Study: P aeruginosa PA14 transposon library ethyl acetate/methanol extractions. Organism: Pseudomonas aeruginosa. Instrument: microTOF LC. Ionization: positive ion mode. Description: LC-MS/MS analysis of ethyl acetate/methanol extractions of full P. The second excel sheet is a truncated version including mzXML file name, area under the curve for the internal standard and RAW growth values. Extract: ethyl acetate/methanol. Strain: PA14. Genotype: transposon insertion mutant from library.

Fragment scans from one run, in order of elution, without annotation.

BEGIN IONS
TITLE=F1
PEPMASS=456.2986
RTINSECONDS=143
115.0842 14
132.1016 15
169.1376 29
197.1301 48
198.1266 19
226.1219 85
227.1199 14
229.1537 14
242.1525 44
243.1388 27
244.1354 14
260.1606 37
340.1926 13
357.2108 100
END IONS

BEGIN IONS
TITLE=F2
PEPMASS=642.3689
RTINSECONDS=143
198.1227 42
226.1212 100
229.1256 12
258.1039 13
327.1664 14
355.1628 45
356.1709 10
357.1723 15
373.1809 10
396.2261 11
455.2156 14
472.2420 82
473.2451 15
474.2480 10
END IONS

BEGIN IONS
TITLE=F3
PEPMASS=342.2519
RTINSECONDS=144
70.0696 15
86.0971 13
153.1026 4
183.1475 5
197.1286 8
199.1715 10
205.0644 4
229.1581 100
230.1570 16
231.1660 4
305.1603 4
335.6608 5
END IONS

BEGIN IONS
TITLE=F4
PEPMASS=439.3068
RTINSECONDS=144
70.0677 13
116.0690 15
126.0574 12
183.1519 73
184.1535 29
211.1439 96
212.1482 11
213.1251 14
229.1558 93
230.1559 10
253.1302 10
324.2263 10
326.2073 100
327.2181 11
END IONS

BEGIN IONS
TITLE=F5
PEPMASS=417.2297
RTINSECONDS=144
70.0671 7
116.0689 9
120.0840 14
127.0885 70
155.0832 100
158.1179 6
159.0745 6
202.1106 26
215.1341 8
216.1215 8
217.1370 19
229.1560 17
263.1393 9
302.1509 16
END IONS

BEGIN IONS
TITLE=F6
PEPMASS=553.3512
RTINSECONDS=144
195.0789 7
211.1452 10
212.1039 31
213.1161 7
229.1569 100
230.1545 11
245.1192 17
267.1348 8
292.1301 6
309.1466 18
325.1874 25
326.1921 11
343.2029 8
440.2492 19
END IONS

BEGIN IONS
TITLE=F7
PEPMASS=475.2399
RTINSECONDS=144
70.0691 6
104.0550 5
153.0684 5
171.0774 27
183.1499 4
219.0809 18
229.1577 100
230.1596 15
END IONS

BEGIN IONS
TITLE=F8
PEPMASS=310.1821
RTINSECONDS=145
70.0696 16
84.0803 28
104.0549 17
120.0835 29
129.1060 22
130.0902 20
147.1148 52
217.1363 42
226.1543 22
227.1334 8
244.1682 100
245.1500 7
246.1684 13
300.1724 21
END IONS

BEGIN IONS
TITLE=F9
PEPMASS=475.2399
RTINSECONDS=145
70.0681 5
171.0768 27
183.1516 6
219.0817 17
229.1563 100
230.1620 10
END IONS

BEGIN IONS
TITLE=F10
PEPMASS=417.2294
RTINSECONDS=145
70.0695 12
120.0828 12
127.0887 41
155.0826 100
156.0843 12
217.1355 9
263.1447 8
274.1550 7
302.1488 8
END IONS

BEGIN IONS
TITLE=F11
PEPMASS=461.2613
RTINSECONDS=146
70.0686 5
157.0984 17
169.1323 5
205.1039 18
229.1553 100
230.1578 13
263.1425 13
360.1927 9
END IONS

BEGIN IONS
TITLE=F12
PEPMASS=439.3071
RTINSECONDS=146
98.0623 11
110.0731 12
181.1000 9
183.1507 60
184.1568 6
195.1092 7
211.1456 56
213.1220 6
229.1555 100
230.1581 6
245.1717 6
326.2107 76
327.2042 8
342.1463 7
END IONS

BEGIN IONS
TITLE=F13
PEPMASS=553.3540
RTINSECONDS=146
86.0999 8
183.1505 14
184.1119 10
195.0792 10
211.1450 21
212.1054 50
229.1575 100
230.1601 8
267.1332 10
309.1483 17
325.1880 14
326.1860 9
343.2009 12
440.2515 19
END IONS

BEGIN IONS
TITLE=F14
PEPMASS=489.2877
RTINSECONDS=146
116.0738 11
136.0769 29
183.1525 60
184.1491 14
211.1465 69
229.1547 10
233.1311 100
234.1362 12
261.1249 76
262.1252 12
263.1393 23
279.1365 52
374.2085 10
376.1898 10
END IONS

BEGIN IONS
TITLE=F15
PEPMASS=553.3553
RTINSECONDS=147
167.0843 8
183.1517 9
184.1127 7
211.1461 14
212.1050 47
229.1568 100
230.1589 15
239.1450 7
308.1635 13
309.1482 17
325.1884 24
326.1770 7
343.1991 10
440.2510 22
END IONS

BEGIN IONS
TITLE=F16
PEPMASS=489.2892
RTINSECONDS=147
70.0663 16
116.0737 14
136.0778 29
183.1505 55
211.1462 79
212.1461 10
229.1495 11
233.1306 100
234.1351 15
245.1299 12
261.1261 68
263.1409 26
279.1357 48
376.1884 17
END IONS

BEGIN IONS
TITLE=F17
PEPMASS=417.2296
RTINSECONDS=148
70.0671 8
116.0716 11
120.0840 13
123.1169 4
127.0885 86
155.0840 100
156.0895 15
244.1657 5
245.1446 5
274.1577 5
302.1428 6
350.9772 5
415.1693 4
END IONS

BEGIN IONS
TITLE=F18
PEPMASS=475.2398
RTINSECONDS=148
127.0895 4
163.0868 5
171.0791 23
181.0589 4
183.1470 8
212.1024 5
217.1298 5
219.0828 22
229.1556 100
230.1618 23
237.1247 4
240.1376 5
263.1383 4
432.7020 4
END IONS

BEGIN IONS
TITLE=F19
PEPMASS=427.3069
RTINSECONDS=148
86.0971 6
116.0722 7
169.1344 34
183.1513 18
185.1677 9
197.1303 40
198.1318 6
211.1457 33
212.1474 5
215.1392 100
216.1437 9
229.1554 8
241.1561 7
310.2133 9
END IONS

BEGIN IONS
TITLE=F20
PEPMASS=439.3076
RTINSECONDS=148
86.1023 6
98.0600 5
126.0526 7
167.1572 6
183.1501 45
184.1498 4
211.1456 36
229.1566 100
230.1626 6
326.2073 61
327.2091 7
END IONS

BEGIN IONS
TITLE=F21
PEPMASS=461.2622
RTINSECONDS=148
70.0675 8
101.0683 8
126.0577 8
157.0993 17
169.1351 26
197.1293 22
205.1038 10
229.1553 69
230.1653 11
263.1394 100
264.1433 14
348.1856 7
360.1910 64
361.1972 17
END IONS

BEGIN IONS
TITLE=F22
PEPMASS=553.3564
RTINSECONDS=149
167.0837 8
183.1503 13
184.1123 9
195.0780 8
211.1458 15
212.1050 48
229.1575 100
230.1598 12
308.1649 7
309.1471 22
325.1890 26
326.1774 8
343.2000 10
440.2529 20
END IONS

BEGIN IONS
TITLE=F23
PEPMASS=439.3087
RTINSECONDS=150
70.0668 10
86.0991 11
98.0613 6
116.0711 4
183.1504 40
195.1127 6
211.1443 33
229.1560 100
230.1591 6
326.2081 73
327.2124 9
END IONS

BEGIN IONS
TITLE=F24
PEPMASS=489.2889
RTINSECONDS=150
70.0660 11
120.0846 11
136.0787 26
183.1469 17
211.1468 27
217.1358 14
229.1566 60
233.1318 33
235.1435 10
245.1302 100
246.1338 17
261.1257 10
263.1391 29
279.1380 17
END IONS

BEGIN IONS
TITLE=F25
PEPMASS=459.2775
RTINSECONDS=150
70.0666 8
98.0602 8
126.0550 7
169.1352 25
195.1122 11
197.1300 28
229.1544 28
251.1387 5
263.1397 100
264.1427 8
348.1864 6
360.1923 57
361.1916 14
END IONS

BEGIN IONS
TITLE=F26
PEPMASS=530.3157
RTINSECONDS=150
127.0908 10
155.0842 16
183.1533 17
201.1216 8
217.1352 7
229.1531 100
230.1519 6
245.1261 14
270.1179 6
284.1404 6
285.1373 9
286.1817 14
302.1468 13
383.2267 12
END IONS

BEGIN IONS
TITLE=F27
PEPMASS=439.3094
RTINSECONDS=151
70.0673 10
98.0600 5
183.1495 39
211.1454 24
229.1572 100
230.1584 11
326.2102 85
327.2128 10
END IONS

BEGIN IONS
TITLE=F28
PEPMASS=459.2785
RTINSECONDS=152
70.0670 14
98.0621 4
126.0574 5
169.1357 30
195.1141 6
197.1291 19
229.1557 9
245.1318 7
263.1389 100
264.1429 12
348.1877 10
360.1923 57
361.1956 9
362.1936 5
END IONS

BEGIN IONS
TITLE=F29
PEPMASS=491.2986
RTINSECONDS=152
136.0756 23
183.1476 9
211.1414 5
217.1344 4
227.1000 6
229.1559 100
230.1542 8
235.1452 14
245.1329 6
263.1391 6
279.1390 5
END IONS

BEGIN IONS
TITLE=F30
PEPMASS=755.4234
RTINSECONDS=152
86.0972 5
167.0796 5
184.1087 9
212.1052 70
213.1084 6
229.1559 100
230.1570 12
309.1483 9
316.1561 19
325.1892 5
413.1988 6
440.2512 51
441.2534 21
527.2446 7
END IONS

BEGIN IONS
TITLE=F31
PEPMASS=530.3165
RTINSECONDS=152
127.0897 20
128.0929 7
155.0802 29
171.1112 6
183.1528 9
217.1404 24
229.1559 100
230.1573 23
245.1281 19
286.1839 17
303.1361 7
383.2255 11
384.2498 6
403.2294 6
END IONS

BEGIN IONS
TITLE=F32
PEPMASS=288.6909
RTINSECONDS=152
91.0475 10
110.0717 100
111.0822 11
116.0696 10
166.0630 9
171.1112 12
178.1370 82
186.1350 15
194.0970 9
199.0837 9
223.1556 38
228.1322 9
251.1522 15
284.1873 9
END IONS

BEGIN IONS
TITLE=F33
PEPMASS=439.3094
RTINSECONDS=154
70.0663 9
86.0990 11
98.0629 7
183.1503 41
211.1454 27
229.1565 100
230.1597 12
326.2101 79
327.2128 9
END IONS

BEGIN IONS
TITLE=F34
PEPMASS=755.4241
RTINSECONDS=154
86.0985 6
167.0849 10
184.1098 10
212.1042 79
213.1070 10
229.1571 100
230.1573 11
309.1526 6
316.1525 9
343.1981 8
413.2026 7
440.2506 77
441.2556 17
510.2216 7
END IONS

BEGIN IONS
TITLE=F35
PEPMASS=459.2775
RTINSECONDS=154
70.0662 6
98.0603 14
169.1357 31
170.1370 6
195.1195 5
197.1297 21
215.1521 4
217.1368 6
229.1560 4
263.1396 100
264.1430 24
348.1887 15
360.1911 88
361.2005 16
END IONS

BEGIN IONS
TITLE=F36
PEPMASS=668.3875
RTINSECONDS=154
167.0797 4
184.1097 8
195.0751 11
201.1245 7
212.1039 57
229.1548 100
230.1539 8
292.1294 6
309.1460 7
343.1967 6
423.2226 8
440.2470 26
441.2446 5
END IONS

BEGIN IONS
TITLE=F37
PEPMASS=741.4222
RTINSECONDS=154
155.0815 64
183.1506 44
217.1385 33
230.1154 100
240.1682 21
245.1270 23
252.1355 51
302.1432 23
337.2250 83
365.2164 53
484.2889 77
512.2863 78
513.2870 36
594.3204 24
END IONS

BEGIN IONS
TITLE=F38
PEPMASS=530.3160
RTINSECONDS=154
70.0672 8
120.0831 15
127.0970 5
155.0842 13
205.0910 5
217.1350 17
229.1573 100
230.1569 9
245.1275 7
246.1303 5
286.1796 15
287.1780 6
302.1381 9
383.2241 9
END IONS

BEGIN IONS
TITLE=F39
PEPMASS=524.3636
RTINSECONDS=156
70.0670 6
116.0726 6
169.1352 76
170.1392 7
185.1651 23
197.1299 100
198.1295 5
211.1441 6
213.1588 20
214.1599 6
215.1404 6
310.2126 14
312.1898 14
326.2122 7
END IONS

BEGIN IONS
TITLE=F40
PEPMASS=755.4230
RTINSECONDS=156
86.0955 6
184.1095 20
195.0823 9
212.1031 52
213.1075 8
229.1557 100
230.1592 16
309.1443 7
316.1553 16
343.1994 14
354.1672 6
413.1931 7
440.2466 72
441.2511 23
END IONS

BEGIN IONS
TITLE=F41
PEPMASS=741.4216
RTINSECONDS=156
155.0843 29
183.1507 56
211.1491 25
217.1297 30
230.1124 100
245.1242 25
252.1374 25
284.1317 25
293.1631 25
302.1577 28
337.2279 55
365.2167 45
484.2944 57
512.2902 83
END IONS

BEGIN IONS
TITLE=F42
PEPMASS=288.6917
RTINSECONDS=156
70.0667 17
86.0991 20
110.0739 100
111.0714 12
116.0748 12
123.1166 9
138.0697 20
178.1355 60
184.1572 9
206.1312 17
223.1572 42
224.1559 17
251.1507 33
252.1592 12
END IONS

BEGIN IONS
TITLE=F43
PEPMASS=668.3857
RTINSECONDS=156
167.0827 15
183.1530 16
184.1053 10
195.0798 9
212.1032 42
229.1548 100
230.1532 23
244.1367 26
264.1395 14
309.1504 17
312.1576 9
327.1382 11
343.1946 17
440.2475 27
END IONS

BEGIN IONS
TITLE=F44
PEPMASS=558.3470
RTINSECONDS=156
70.0692 8
171.1493 8
195.1194 6
196.1177 4
199.1443 9
229.1543 9
247.1283 4
263.1404 60
264.1399 6
327.2096 5
344.1837 12
360.1920 100
361.1977 19
END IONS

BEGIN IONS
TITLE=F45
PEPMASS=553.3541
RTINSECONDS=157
155.0955 4
167.1148 8
195.0875 4
200.1409 10
201.1212 4
211.1451 5
228.1324 9
229.1546 60
230.1620 11
326.2085 100
327.2133 21
440.2212 5
END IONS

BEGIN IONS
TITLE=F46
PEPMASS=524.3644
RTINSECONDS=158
70.0646 12
86.0992 11
116.0729 10
169.1341 92
170.1365 21
183.1519 11
185.1642 16
197.1307 100
211.1446 19
213.1608 38
215.1361 17
310.2122 39
311.2155 9
312.1919 22
END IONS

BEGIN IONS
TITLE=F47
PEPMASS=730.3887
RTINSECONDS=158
147.1130 14
215.0837 4
217.1350 27
226.1541 17
243.0797 4
244.1680 100
245.1605 8
340.1337 15
459.2063 9
487.2012 4
488.2861 15
END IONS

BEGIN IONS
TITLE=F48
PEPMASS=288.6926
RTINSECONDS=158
70.0662 12
86.0965 11
93.0449 6
95.0621 7
110.0739 100
111.0744 7
116.0733 23
178.1357 57
179.1406 8
181.1104 10
206.1266 18
223.1578 65
224.1621 6
251.1504 24
END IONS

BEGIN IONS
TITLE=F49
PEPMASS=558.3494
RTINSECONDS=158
167.1226 6
171.1521 14
183.1554 5
195.1115 5
199.1479 7
213.1205 6
263.1416 100
264.1448 8
326.2036 5
327.2130 7
344.1801 9
360.1944 91
361.1927 23
END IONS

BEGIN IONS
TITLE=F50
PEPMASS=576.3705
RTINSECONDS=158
110.0736 47
111.0782 11
178.1383 17
183.1518 42
184.1539 14
211.1462 98
213.1158 11
223.1574 100
224.1573 11
229.1504 21
251.1499 89
326.2076 22
461.2858 14
462.2925 11
END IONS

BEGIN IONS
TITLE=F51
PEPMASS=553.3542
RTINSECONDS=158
141.1034 6
155.1220 7
167.1160 10
183.1198 9
200.1450 22
201.1243 12
229.1568 100
230.1557 13
326.2074 99
327.2167 22
348.1310 6
360.1918 8
379.7860 5
439.2037 6
END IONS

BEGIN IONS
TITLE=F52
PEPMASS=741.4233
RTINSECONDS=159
183.1486 76
211.1471 22
217.1338 26
230.1137 100
231.1212 23
245.1326 33
293.1597 26
302.1499 29
337.2236 65
365.2104 61
484.2921 55
512.2892 91
513.2925 29
618.3621 31
END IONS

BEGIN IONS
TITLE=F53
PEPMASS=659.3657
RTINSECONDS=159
141.1040 10
169.0985 20
199.1110 12
217.1264 5
227.1038 15
229.1275 13
233.1560 4
245.1265 11
298.1576 7
316.1607 9
317.1725 5
344.1835 100
345.1863 6
413.2209 7
END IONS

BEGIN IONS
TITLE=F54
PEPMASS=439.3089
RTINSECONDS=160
70.0682 7
86.0983 14
116.0736 12
183.1507 100
184.1532 10
211.1463 90
212.1484 11
229.1562 29
230.1572 4
324.2271 9
326.2092 19
END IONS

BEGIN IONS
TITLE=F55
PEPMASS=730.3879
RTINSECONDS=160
147.1138 13
217.1338 17
226.1586 11
244.1679 100
245.1662 11
340.1324 15
391.2365 6
459.2096 4
488.2884 11
END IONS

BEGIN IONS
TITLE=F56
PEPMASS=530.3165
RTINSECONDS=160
70.0713 6
120.0802 10
127.0869 12
155.0822 26
217.1356 21
229.1553 100
230.1614 11
245.1300 11
252.1367 6
284.1380 9
286.1780 23
302.1486 5
383.2262 18
384.2272 5
END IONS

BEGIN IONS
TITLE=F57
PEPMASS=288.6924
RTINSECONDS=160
70.0685 15
86.0978 5
95.0633 9
110.0730 100
116.0734 12
138.0668 5
178.1360 71
179.1406 7
181.1107 5
206.1277 8
223.1578 53
224.1582 7
233.1412 6
251.1512 16
END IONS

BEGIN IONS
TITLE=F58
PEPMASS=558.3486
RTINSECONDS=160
171.1492 5
263.1405 88
264.1440 11
360.1926 100
361.1961 20
362.1933 4
END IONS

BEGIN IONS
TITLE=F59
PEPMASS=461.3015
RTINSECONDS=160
70.0656 7
71.0706 6
98.0622 9
169.1345 21
195.1108 6
197.1322 27
217.1389 10
251.1409 12
263.1391 100
264.1413 27
313.6580 7
360.1921 59
361.1977 17
364.2207 8
END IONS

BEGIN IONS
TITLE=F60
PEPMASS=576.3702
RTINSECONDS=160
110.0739 45
116.0754 10
138.0698 13
178.1350 30
183.1512 54
211.1463 96
223.1572 100
224.1575 20
229.1541 15
251.1517 92
252.1554 13
326.2090 51
327.2110 11
461.2876 13
END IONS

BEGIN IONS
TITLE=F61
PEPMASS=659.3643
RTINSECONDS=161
120.0818 5
141.1033 10
169.0997 24
199.1079 13
217.1358 8
227.1037 38
229.1207 10
245.1259 11
247.1316 7
298.1651 6
316.1671 10
344.1837 100
345.1947 12
491.2489 6
END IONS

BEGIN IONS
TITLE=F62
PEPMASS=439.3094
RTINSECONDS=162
70.0684 10
86.0986 11
116.0719 12
167.1577 4
183.1510 88
184.1535 8
211.1459 100
212.1496 9
229.1550 46
230.1581 7
255.1731 5
324.2340 10
326.2096 26
327.2050 6
END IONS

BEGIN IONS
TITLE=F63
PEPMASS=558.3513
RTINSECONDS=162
171.1508 8
263.1413 84
264.1440 10
360.1952 100
361.1965 18
END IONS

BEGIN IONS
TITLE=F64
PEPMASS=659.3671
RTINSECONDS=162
120.0811 5
141.1039 12
169.0988 23
199.1095 20
217.1358 8
227.1045 41
229.1185 15
245.1275 7
247.1307 7
298.1562 6
316.1686 9
344.1841 100
345.1868 12
491.2512 11
END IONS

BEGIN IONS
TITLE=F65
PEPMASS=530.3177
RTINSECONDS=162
70.0658 7
120.0838 8
127.0881 13
155.0819 29
217.1347 12
229.1562 100
230.1583 15
245.1281 8
284.1380 4
286.1790 22
287.1806 4
383.2296 17
384.2276 5
END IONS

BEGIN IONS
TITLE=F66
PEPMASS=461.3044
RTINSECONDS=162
129.0930 10
169.1326 21
188.0968 10
195.1463 10
199.1197 10
215.1428 10
219.1629 10
223.1630 16
249.8241 13
263.1393 100
280.1402 15
313.1387 10
324.0490 11
360.1995 35
END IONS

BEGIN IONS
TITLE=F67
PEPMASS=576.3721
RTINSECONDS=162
110.0730 31
178.1352 27
183.1515 52
184.1496 6
206.1264 6
211.1457 77
212.1490 12
223.1558 100
229.1550 19
251.1530 82
252.1595 8
326.2076 44
433.2938 6
461.2878 9
END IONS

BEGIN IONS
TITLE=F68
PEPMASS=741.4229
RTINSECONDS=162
155.0834 29
183.1501 34
217.1335 18
230.1160 100
245.1292 17
252.1351 34
302.1530 16
337.2268 54
338.2230 17
365.2166 56
484.2896 72
485.2869 27
512.2875 77
594.3275 22
END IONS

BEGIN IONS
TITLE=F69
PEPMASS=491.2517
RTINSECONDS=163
70.0678 11
104.0557 18
120.0844 15
181.0963 16
201.1072 43
217.1353 74
229.1030 27
245.1324 51
263.1381 44
264.1434 12
328.1606 12
360.1875 17
376.1670 100
377.1679 18
END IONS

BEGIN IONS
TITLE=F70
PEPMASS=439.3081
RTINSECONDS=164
70.0672 21
86.0980 15
98.0631 15
116.0706 11
117.0752 6
183.1512 100
184.1496 16
211.1461 93
212.1441 15
215.1426 6
229.1568 63
230.1605 14
326.2081 57
327.2099 6
END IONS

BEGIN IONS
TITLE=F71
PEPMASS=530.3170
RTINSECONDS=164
70.0696 4
127.0868 10
155.0829 29
217.1358 12
229.1558 100
230.1569 11
245.1358 4
284.1350 8
286.1752 10
302.1494 5
383.2272 11
END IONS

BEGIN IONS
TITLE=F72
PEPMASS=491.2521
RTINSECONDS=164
104.0569 29
120.0812 74
181.0973 14
201.1040 51
203.1057 14
217.1320 100
218.1341 20
229.1026 47
245.1289 38
263.1403 38
328.1719 20
376.1706 65
377.1719 23
489.4609 14
END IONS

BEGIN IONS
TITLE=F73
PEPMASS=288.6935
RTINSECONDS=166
70.0669 7
83.0628 5
110.0737 100
111.0770 6
116.0736 12
178.1348 74
179.1410 7
181.1142 4
206.1290 11
223.1571 59
224.1563 10
251.1536 19
252.1550 4
END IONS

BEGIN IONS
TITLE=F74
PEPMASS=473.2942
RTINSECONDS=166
70.0682 12
183.1486 6
217.1354 38
229.1569 100
230.1591 15
245.1306 6
263.1367 5
360.1918 5
END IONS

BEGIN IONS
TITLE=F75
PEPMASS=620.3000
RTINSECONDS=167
70.0691 12
120.0802 9
183.1463 9
185.0901 21
211.1440 22
217.1333 65
218.1364 15
233.0938 43
245.1303 100
246.1373 18
261.0958 14
263.1399 13
342.1830 10
360.1884 28
END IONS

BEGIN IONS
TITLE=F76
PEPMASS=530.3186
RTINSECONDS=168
120.0838 9
127.0880 27
155.0830 30
217.1330 11
229.1570 100
230.1584 19
245.1286 8
284.1441 7
286.1763 13
302.1522 6
383.2274 12
END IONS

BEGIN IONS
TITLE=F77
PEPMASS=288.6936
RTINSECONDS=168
70.0673 5
83.0629 6
86.0977 5
93.0472 7
95.0620 5
110.0734 100
116.0722 11
178.1341 58
179.1382 6
223.1568 40
224.1596 9
234.1208 4
251.1510 20
252.1544 5
END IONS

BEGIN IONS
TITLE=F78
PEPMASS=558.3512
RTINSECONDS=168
70.0683 5
171.1494 7
195.1132 9
199.1448 7
263.1410 100
264.1431 11
360.1922 92
361.1985 16
END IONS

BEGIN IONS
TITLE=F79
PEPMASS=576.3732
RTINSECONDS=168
110.0729 29
116.0738 6
178.1370 22
183.1512 37
211.1465 66
223.1572 100
224.1583 15
229.1566 13
251.1503 76
252.1544 7
324.2281 5
326.2083 45
330.1930 5
461.2903 10
END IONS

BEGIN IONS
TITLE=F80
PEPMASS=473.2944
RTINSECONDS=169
70.0651 12
120.0803 11
217.1340 26
218.1351 8
229.1557 100
245.1290 6
376.2202 4
END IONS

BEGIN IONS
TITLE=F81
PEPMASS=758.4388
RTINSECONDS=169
199.1081 9
217.1334 14
227.1025 18
229.1216 5
245.1287 15
268.1659 7
344.1820 100
345.1837 12
415.2338 5
491.2482 5
588.3002 21
END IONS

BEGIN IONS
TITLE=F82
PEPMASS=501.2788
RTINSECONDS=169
136.0759 18
155.0853 24
183.1503 39
184.0751 19
213.0886 35
217.1328 20
229.1003 30
230.1147 100
233.1307 25
245.1296 28
252.1362 19
261.1253 31
337.2278 39
365.2191 19
END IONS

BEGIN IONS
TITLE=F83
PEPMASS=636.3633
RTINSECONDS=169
70.0692 11
116.0734 10
136.0791 8
211.1434 12
230.1194 6
233.1323 100
234.1379 11
261.1274 81
262.1288 10
279.1316 9
358.2206 10
376.1886 32
377.1867 9
489.2688 7
END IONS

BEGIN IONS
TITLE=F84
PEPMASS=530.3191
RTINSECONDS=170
127.0890 17
155.0827 29
229.1567 100
230.1586 11
274.1570 4
284.1409 6
302.1537 4
END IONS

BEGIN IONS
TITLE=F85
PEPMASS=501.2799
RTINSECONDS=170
70.0685 22
136.0777 21
155.0837 25
183.1507 26
204.1393 15
213.0891 35
217.1360 20
230.1142 100
231.1169 23
233.1303 26
245.1316 18
252.1364 24
261.1264 24
337.2234 37
END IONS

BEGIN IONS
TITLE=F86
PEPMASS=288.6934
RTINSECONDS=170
70.0660 10
83.0630 5
86.0991 6
93.0467 6
95.0610 7
110.0738 100
111.0741 4
116.0722 16
178.1353 81
179.1373 9
206.1279 5
223.1575 56
224.1564 7
251.1512 20
END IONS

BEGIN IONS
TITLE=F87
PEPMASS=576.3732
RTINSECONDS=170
110.0732 30
178.1354 21
183.1508 48
206.1302 8
211.1462 76
212.1470 8
223.1579 84
224.1567 24
229.1568 14
230.1511 8
251.1514 100
252.1532 16
326.2099 57
461.2867 10
END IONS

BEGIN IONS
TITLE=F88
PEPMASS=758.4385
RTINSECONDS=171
199.1089 11
217.1355 22
218.1343 4
227.1046 22
228.1048 6
229.1274 9
245.1302 13
268.1690 9
316.1657 5
344.1842 100
345.1853 12
491.2504 4
588.3061 18
589.3076 8
END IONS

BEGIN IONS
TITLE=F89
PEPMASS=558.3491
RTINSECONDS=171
169.1283 6
183.1554 8
195.1126 9
199.1477 7
201.1304 6
202.0787 6
215.1408 8
217.1223 9
229.1633 10
245.1008 5
263.1431 90
264.1445 16
360.1937 100
361.1899 13
END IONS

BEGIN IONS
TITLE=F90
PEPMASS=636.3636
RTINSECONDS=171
116.0705 12
120.0826 8
136.0735 9
233.1345 100
234.1375 9
261.1280 76
262.1364 15
279.1398 27
298.1845 6
358.2017 7
376.1909 22
377.1928 14
379.1993 10
408.1978 7
END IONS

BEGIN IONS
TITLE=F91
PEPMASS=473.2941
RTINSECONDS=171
120.0794 12
152.0627 7
167.0417 9
183.1479 17
217.1360 40
229.1577 100
230.1553 14
243.1294 7
245.1312 14
263.1356 19
305.0744 7
306.0728 7
376.2293 7
380.1836 8
END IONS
